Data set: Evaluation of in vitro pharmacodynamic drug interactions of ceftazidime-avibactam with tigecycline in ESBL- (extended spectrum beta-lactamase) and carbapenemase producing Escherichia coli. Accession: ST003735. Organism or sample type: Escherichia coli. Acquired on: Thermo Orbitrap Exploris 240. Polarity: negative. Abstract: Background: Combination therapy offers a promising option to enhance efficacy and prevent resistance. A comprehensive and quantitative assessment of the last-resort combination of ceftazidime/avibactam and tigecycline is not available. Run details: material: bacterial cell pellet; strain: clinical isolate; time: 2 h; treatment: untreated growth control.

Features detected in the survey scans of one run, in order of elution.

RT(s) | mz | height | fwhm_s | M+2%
537 | 727.019 | 2.0e5 | 11 | -
537 | 881.049 | 2.0e5 | 6 | -
538 | 850.023 | 3.4e5 | 6 | -
538 | 143.024 | 3.2e5 | 12 | -
538 | 304.999 | 2.1e5 | 6 | -
538 | 483.045 | 1.6e5 | 4 | -
538 | 96.758 | 3.4e5 | 5 | -
538 | 143.024 | 2.6e5 | 9 | -
539 | 502.063 | 1.0e6 | 6 | -
539 | 170.044 | 7.3e5 | 6 | -
539 | 256.054 | 4.6e5 | 6 | -
539 | 748.072 | 3.4e5 | 6 | -
539 | 158.939 | 3.3e5 | 7 | -
539 | 749.031 | 2.4e5 | 6 | -
539 | 809.022 | 2.1e5 | 11 | -
539 | 222.976 | 1.9e5 | 6 | -
539 | 605.004 | 1.6e5 | 9 | -
540 | 420.061 | 1.2e6 | 7 | -
540 | 584.066 | 6.2e5 | 7 | -
540 | 416.053 | 4.1e5 | 6 | -
540 | 813.015 | 2.0e5 | 4 | -
540 | 338.057 | 9.5e5 | 6 | -
540 | 649.009 | 6.7e5 | 11 | -
540 | 666.069 | 5.7e5 | 6 | -
540 | 88.040 | 4.1e5 | 12 | -
540 | 551.060 | 3.4e5 | 4 | -
540 | 463.013 | 2.2e5 | 6 | -
541 | 656.996 | 2.8e5 | 14 | -
541 | 498.056 | 2.7e5 | 6 | -
541 | 92.048 | 1.4e6 | 12 | -
541 | 140.996 | 8.9e5 | 4 | -
541 | 738.999 | 1.5e5 | 12 | -
541 | 404.004 | 1.3e5 | 11 | -
542 | 731.012 | 2.7e5 | 14 | -
542 | 492.991 | 1.8e5 | 9 | -
543 | 821.002 | 1.3e5 | 9 | -
543 | 651.096 | 1.1e5 | 4 | -
543 | 143.992 | 1.0e6 | 22 | -
543 | 141.040 | 1.0e6 | 6 | -
543 | 196.994 | 4.2e5 | 11 | -
543 | 574.994 | 1.8e5 | 19 | -
543 | 225.995 | 1.6e5 | 7 | -
544 | 241.081 | 1.0e6 | 6 | -
544 | 320.997 | 5.3e5 | 22 | -
544 | 509.022 | 2.1e5 | 9 | -
544 | 137.105 | 1.8e5 | 230 | -
544 | 554.007 | 1.3e5 | 8 | -
544 | 568.010 | 1.0e5 | 7 | -
544 | 390.001 | 3.2e5 | 13 | -
544 | 345.016 | 2.7e5 | 21 | -
544 | 427.019 | 2.7e5 | 15 | -
544 | 405.087 | 2.4e5 | 4 | -
544 | 305.039 | 1.8e5 | 5 | -
544 | 470.988 | 1.5e5 | 4 | -
544 | 170.092 | 1.1e5 | 131 | -
545 | 159.078 | 1.1e6 | 5 | -
545 | 323.084 | 2.7e5 | 5 | -
545 | 244.055 | 2.0e5 | 4 | -
545 | 487.090 | 1.8e5 | 4 | -
545 | 293.012 | 7.3e4 | 9 | -
546 | 61.988 | 1.5e6 | 10 | -
546 | 263.013 | 1.3e5 | 10 | -
546 | 141.006 | 1.2e5 | 6 | -
546 | 381.010 | 1.1e5 | 17 | -
546 | 610.987 | 1.0e5 | 6 | -
546 | 143.024 | 8.2e4 | 6 | -
546 | 529.038 | 1.1e5 | 5 | -
546 | 545.015 | 9.1e4 | 7 | -
547 | 141.040 | 6.1e5 | 5 | -
547 | 552.991 | 1.3e5 | 15 | -
547 | 778.089 | 1.1e5 | 9 | -
547 | 61.020 | 9.8e4 | 5 | -
548 | 129.056 | 1.0e5 | 4 | -
548 | 369.078 | 9.8e4 | 6 | -
548 | 449.074 | 9.2e4 | 4 | -
548 | 285.026 | 6.8e4 | 13 | -
548 | 696.086 | 2.6e5 | 7 | -
548 | 682.069 | 7.4e4 | 7 | -
549 | 450.077 | 9.7e5 | 11 | -
549 | 267.118 | 8.9e5 | 7 | -
549 | 532.080 | 6.6e5 | 11 | -
549 | 614.083 | 4.1e5 | 7 | -
549 | 436.062 | 1.8e5 | 14 | -
549 | 518.064 | 1.4e5 | 12 | -
549 | 180.023 | 1.3e5 | 13 | -
549 | 119.073 | 1.0e5 | 108 | -
549 | 600.067 | 8.0e4 | 7 | -
549 | 207.042 | 1.5e6 | 13 | -
549 | 203.064 | 3.3e5 | 9 | -
549 | 190.052 | 2.9e5 | 17 | -
549 | 206.039 | 1.0e5 | 9 | -
549 | 130.088 | 7.1e4 | 116 | -
550 | 368.074 | 1.1e6 | 11 | -
550 | 286.071 | 8.8e5 | 10 | -
550 | 141.021 | 6.6e5 | 5 | -
550 | 354.059 | 1.3e5 | 16 | -
550 | 266.115 | 1.2e5 | 9 | -
550 | 431.125 | 8.1e4 | 9 | -
550 | 380.124 | 7.1e4 | 13 | -
550 | 367.071 | 7.1e4 | 9 | -
551 | 61.988 | 1.3e6 | 3 | -
551 | 285.067 | 7.3e4 | 8 | -
551 | 121.061 | 2.4e5 | 11 | -
552 | 266.074 | 9.4e4 | 19 | -
553 | 61.988 | 1.5e6 | 3 | -
553 | 73.030 | 4.0e5 | 54 | -
553 | 688.492 | 1.1e5 | 15 | -
553 | 158.989 | 7.6e4 | 102 | -
553 | 349.122 | 7.1e4 | 6 | -
553 | 282.252 | 6.9e4 | 121 | -
553 | 76.032 | 2.5e5 | 12 | -
553 | 85.030 | 2.3e5 | 6 | -
553 | 375.180 | 1.2e5 | 14 | -
554 | 179.038 | 5.3e5 | 33 | -
554 | 352.214 | 2.0e5 | 21 | -
554 | 702.508 | 9.0e4 | 9 | -
554 | 235.122 | 9.4e4 | 16 | -
554 | 267.072 | 9.3e4 | 15 | -
555 | 328.126 | 7.2e4 | 7 | -
556 | 222.030 | 2.4e5 | 13 | -
556 | 266.079 | 2.4e5 | 15 | -
556 | 121.089 | 1.3e5 | 104 | -
556 | 269.212 | 1.2e5 | 147 | -
556 | 253.145 | 1.0e5 | 9 | -
556 | 141.040 | 3.7e5 | 7 | -
556 | 367.089 | 2.0e5 | 8 | -
556 | 234.976 | 1.3e5 | 53 | -
556 | 448.150 | 1.0e5 | 8 | -
556 | 453.126 | 9.4e4 | 7 | -
558 | 85.030 | 3.9e5 | 8 | -
558 | 323.045 | 3.5e5 | 12 | -
558 | 307.068 | 3.3e5 | 8 | -
558 | 303.034 | 1.5e5 | 13 | -
558 | 167.033 | 1.0e5 | 7 | -
558 | 493.085 | 8.8e4 | 9 | -
558 | 119.017 | 6.9e5 | 32 | -
558 | 140.994 | 2.9e5 | 3 | -
558 | 297.244 | 7.0e4 | 125 | -
558 | 156.912 | 6.8e4 | 17 | -
559 | 116.973 | 4.1e5 | 11 | -
559 | 299.006 | 1.4e5 | 36 | -
559 | 235.974 | 1.3e5 | 142 | -
559 | 425.059 | 1.0e5 | 9 | -
559 | 106.041 | 9.5e4 | 3 | -
560 | 201.026 | 7.2e5 | 146 | -
560 | 116.072 | 7.0e4 | 14 | -
561 | 141.041 | 1.5e5 | 3 | -
562 | 141.021 | 4.5e5 | 10 | -
562 | 141.040 | 2.3e5 | 6 | -
564 | 83.025 | 4.5e5 | 17 | -
564 | 158.939 | 3.6e5 | 17 | -
566 | 140.994 | 1.8e5 | 3 | -
567 | 86.000 | 8.4e4 | 130 | -
568 | 156.991 | 8.5e5 | 34 | -
569 | 143.992 | 5.7e5 | 4 | -
569 | 129.976 | 2.0e5 | 13 | -
569 | 136.863 | 8.7e4 | 6 | -
569 | 61.018 | 2.1e6 | 8 | -
569 | 141.040 | 1.9e5 | 8 | -
569 | 274.068 | 7.3e4 | 9 | -
569 | 247.057 | 7.0e4 | 7 | -
569 | 169.056 | 7.0e4 | 10 | -
570 | 83.025 | 4.6e5 | 2 | -
570 | 251.059 | 8.7e4 | 26 | -
571 | 140.995 | 1.5e5 | 7 | -
571 | 89.025 | 3.9e5 | 11 | -
572 | 61.018 | 2.1e6 | 3 | -
572 | 83.025 | 5.0e5 | 11 | -
572 | 132.868 | 3.2e5 | 12 | -
573 | 143.992 | 4.4e5 | 9 | -
574 | 141.039 | 1.2e5 | 2 | -
575 | 61.018 | 2.1e6 | 8 | -
575 | 203.023 | 1.0e5 | 41 | -
576 | 141.040 | 1.2e5 | 6 | -
578 | 116.973 | 2.0e5 | 6 | -
578 | 140.995 | 1.1e5 | 9 | -
580 | 121.944 | 6.9e4 | 40 | -
581 | 61.018 | 2.1e6 | 3 | -
581 | 73.030 | 3.6e5 | 6 | -
583 | 143.992 | 2.1e5 | 13 | -
583 | 61.018 | 2.0e6 | 4 | -
586 | 77.029 | 1.5e6 | 3 | -
586 | 83.025 | 4.9e5 | 4 | -
586 | 162.006 | 1.9e5 | 7 | -
586 | 320.048 | 1.1e5 | 19 | 14
586 | 388.075 | 9.1e4 | 20 | -
587 | 159.032 | 3.7e5 | 8 | -
587 | 116.973 | 1.3e5 | 23 | -
587 | 455.098 | 1.2e5 | 8 | -
587 | 293.029 | 9.0e4 | 16 | -
588 | 119.947 | 2.2e5 | 39 | -
588 | 77.029 | 1.6e6 | 3 | -
588 | 89.025 | 4.2e5 | 13 | -
588 | 172.958 | 2.6e5 | 26 | -
588 | 74.025 | 8.0e4 | 9 | -
589 | 323.038 | 7.8e4 | 7 | -
590 | 180.924 | 1.4e5 | 52 | -
590 | 179.038 | 1.4e5 | 12 | -
591 | 61.018 | 2.1e6 | 6 | -
592 | 77.029 | 9.4e5 | 4 | -
